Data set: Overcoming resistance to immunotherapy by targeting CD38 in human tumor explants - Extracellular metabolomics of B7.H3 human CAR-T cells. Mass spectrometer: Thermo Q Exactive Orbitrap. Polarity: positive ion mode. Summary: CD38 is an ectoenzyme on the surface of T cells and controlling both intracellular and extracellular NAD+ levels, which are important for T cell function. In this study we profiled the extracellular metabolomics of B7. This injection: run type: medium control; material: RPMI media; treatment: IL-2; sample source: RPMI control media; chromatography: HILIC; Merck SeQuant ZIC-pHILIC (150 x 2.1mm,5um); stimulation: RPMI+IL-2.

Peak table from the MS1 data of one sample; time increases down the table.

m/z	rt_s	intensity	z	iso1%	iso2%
377.231	113	5.1e5	-	-	-
269.211	113	4.1e5	-	-	-
578.375	113	3.8e5	-	-	-
123.081	113	3.3e5	-	-	-
233.175	113	3.2e5	-	-	-
285.206	113	3.0e5	-	-	-
139.112	113	2.8e5	-	-	-
181.122	113	2.5e5	-	-	-
147.081	113	2.3e5	-	-	-
113.060	115	1.3e6	-	-	-
390.071	115	9.5e5	-	-	-
313.237	115	8.9e5	-	-	-
696.438	115	8.6e5	-	-	-
606.345	115	8.1e5	-	-	-
379.249	115	7.9e5	-	-	-
101.060	115	6.6e5	-	-	-
396.274	115	5.9e5	-	-	-
207.159	115	5.7e5	-	-	-
235.154	115	5.0e5	-	-	-
221.138	115	5.0e5	-	-	-
375.216	115	4.8e5	-	-	-
275.149	115	2.8e5	-	-	-
650.371	115	2.5e5	-	-	-
331.248	116	1.5e6	1	18	-
652.412	116	1.4e6	-	-	-
295.227	116	1.3e6	-	-	-
570.356	116	1.2e6	-	-	-
534.349	116	6.1e5	-	-	-
319.074	116	5.3e5	-	-	-
740.464	116	4.8e5	-	-	-
564.359	117	2.6e6	-	-	-
494.325	117	2.3e6	-	-	-
608.386	117	2.0e6	1	34	-
251.185	117	1.6e6	-	-	-
163.133	117	1.5e6	-	-	-
464.283	117	1.4e6	-	-	-
349.122	117	1.0e6	-	-	-
500.305	117	1.0e6	-	-	-
482.294	117	8.2e5	-	-	-
490.323	118	9.3e5	-	-	-
505.212	119	2.2e6	-	-	-
210.149	119	2.1e6	-	-	-
220.133	119	9.6e5	-	-	-
468.309	119	8.2e5	-	-	-
211.097	119	7.7e5	-	-	-
510.170	120	2.2e6	-	-	-
217.064	120	1.8e6	-	-	-
76.909	120	1.2e6	-	-	-
92.057	120	1.0e6	-	-	-
130.065	120	6.6e5	-	-	-
91.736	120	5.0e5	-	-	-
198.053	121	2.7e6	-	-	-
517.331	121	1.9e6	-	-	-
83.775	121	1.9e6	-	-	-
393.159	121	1.7e6	-	-	-
120.081	121	1.5e6	-	-	-
313.098	121	1.4e6	-	-	-
87.026	121	1.3e6	-	-	-
115.037	121	1.2e6	-	-	-
707.159	121	1.0e6	-	-	-
713.170	121	9.4e5	-	-	-
182.025	121	8.9e5	-	-	-
70.065	121	7.1e5	-	-	-
238.020	121	5.5e5	-	-	-
91.053	123	2.5e6	-	-	-
335.272	123	2.3e6	-	-	-
73.076	123	2.2e6	-	-	-
76.797	123	1.7e6	-	-	-
100.021	123	1.5e6	-	-	-
160.030	123	1.2e6	-	-	-
375.098	123	9.8e5	-	-	-
76.908	123	7.9e5	-	-	-
240.232	123	6.2e5	-	-	-
291.115	123	5.5e5	-	-	-
84.026	123	4.9e5	-	-	-
343.295	124	2.6e6	1	20	-
160.058	124	1.7e6	-	-	-
160.025	124	9.5e5	-	-	-
761.587	124	6.4e5	-	-	-
174.058	125	2.1e6	-	-	-
450.322	125	2.1e6	1	29	-
128.053	125	1.9e6	-	-	-
665.208	125	1.5e6	-	-	-
433.314	125	9.1e5	-	-	-
307.165	125	8.2e5	-	-	-
788.614	125	4.5e5	-	-	-
367.175	126	2.6e6	-	-	-
353.048	126	2.5e6	-	-	-
379.069	126	2.0e6	-	-	-
371.228	126	9.4e5	-	-	-
193.002	126	4.1e5	-	-	-
422.174	126	3.3e5	-	-	-
414.301	127	1.7e6	1	33	-
244.191	127	1.5e6	-	-	-
347.082	127	1.1e6	-	-	-
349.258	127	8.5e5	-	-	-
467.348	127	7.6e5	-	-	-
158.118	127	5.8e5	-	-	-
226.180	128	2.4e6	-	-	-
253.143	128	2.4e6	-	-	-
432.311	128	1.9e6	-	-	-
329.093	128	1.4e6	-	-	-
533.326	128	1.3e6	-	-	-
263.121	128	8.2e5	-	-	-
211.144	128	7.2e5	-	-	-
366.148	128	6.0e5	-	-	-
117.091	128	5.9e5	-	-	-
349.183	128	5.7e5	-	-	-
313.237	128	5.3e5	-	-	-
111.081	128	5.2e5	-	-	-
210.170	128	4.6e5	-	-	-
373.083	128	4.5e5	-	-	-
123.081	128	2.5e5	-	-	-
321.090	129	2.0e6	-	-	-
249.135	129	1.6e6	1	14	-
155.118	129	7.9e5	-	-	-
534.312	129	7.0e5	-	-	-
231.149	129	6.7e5	-	-	-
251.175	129	6.1e5	-	-	-
255.050	129	5.9e5	-	-	-
177.102	129	5.8e5	-	-	-
316.248	129	5.6e5	-	-	-
578.339	129	5.3e5	-	-	-
260.113	129	5.2e5	-	-	-
235.118	129	4.5e5	-	-	-
293.149	129	4.5e5	-	-	-
524.218	129	4.5e5	-	-	-
187.097	129	3.9e5	-	-	-
339.155	131	2.0e6	-	-	-
233.124	131	1.4e6	-	-	-
212.165	131	8.0e5	-	-	-
165.112	131	6.7e5	-	-	-
510.320	131	6.3e5	-	-	-
112.112	131	5.0e5	-	-	-
273.091	131	4.5e5	-	-	-
208.060	131	4.4e5	-	-	-
255.106	131	4.2e5	-	-	-
267.159	131	4.1e5	-	-	-
230.139	131	3.8e5	-	-	-
192.066	131	3.8e5	-	-	-
314.232	131	3.5e5	-	-	-
364.133	131	3.2e5	-	-	-
245.186	131	2.9e5	-	-	-
193.109	131	2.8e5	-	-	-
466.201	132	2.5e6	1	33	-
446.260	132	2.1e6	-	-	-
212.101	132	1.7e6	-	-	-
281.095	132	1.5e6	-	-	-
174.149	132	1.3e6	-	-	-
299.149	132	1.3e6	-	-	-
466.316	132	1.2e6	-	-	-
490.286	132	1.2e6	-	-	-
183.077	132	1.2e6	-	-	-
135.081	132	1.0e6	-	-	-
229.155	132	1.0e6	-	-	-
193.098	132	8.7e5	-	-	-
302.233	132	7.1e5	-	-	-
167.107	132	6.9e5	-	-	-
197.128	132	6.9e5	-	-	-
321.131	132	6.3e5	-	-	-
161.092	132	5.8e5	-	-	-
179.128	132	5.7e5	-	-	-
305.157	132	5.5e5	-	-	-
165.076	132	5.4e5	-	-	-
235.133	132	5.3e5	-	-	-
109.101	132	5.2e5	-	-	-
315.134	132	4.9e5	-	-	-
368.127	132	4.9e5	-	-	-
271.165	132	4.8e5	-	-	-
156.139	132	4.8e5	-	-	-
298.056	132	4.8e5	-	-	-
464.149	132	4.8e5	-	-	-
486.082	132	4.7e5	-	-	-
142.123	132	4.4e5	-	-	-
193.134	132	4.3e5	-	-	-
156.102	132	4.1e5	-	-	-
483.343	132	4.1e5	-	-	-
237.149	132	3.9e5	-	-	-
297.102	132	3.9e5	-	-	-
396.153	132	3.6e5	-	-	-
180.102	132	3.6e5	-	-	-
210.088	132	3.5e5	-	-	-
220.043	132	3.5e5	-	-	-
320.207	132	3.3e5	-	-	-
496.304	132	3.2e5	-	-	-
185.117	132	3.0e5	-	-	-
307.129	132	2.7e5	-	-	-
281.175	132	2.5e5	-	-	-
249.123	132	2.4e5	-	-	-
454.164	132	2.4e5	-	-	-
545.207	133	2.6e6	-	-	-
374.115	133	2.4e6	1	21	-
402.234	133	2.3e6	-	-	-
274.107	133	1.8e6	-	-	-
566.136	133	1.3e6	1	34	-
262.151	133	1.0e6	-	-	-
288.217	133	1.0e6	-	-	-
261.131	133	9.4e5	-	-	-
284.133	133	8.7e5	-	-	-
476.093	133	8.4e5	-	-	-
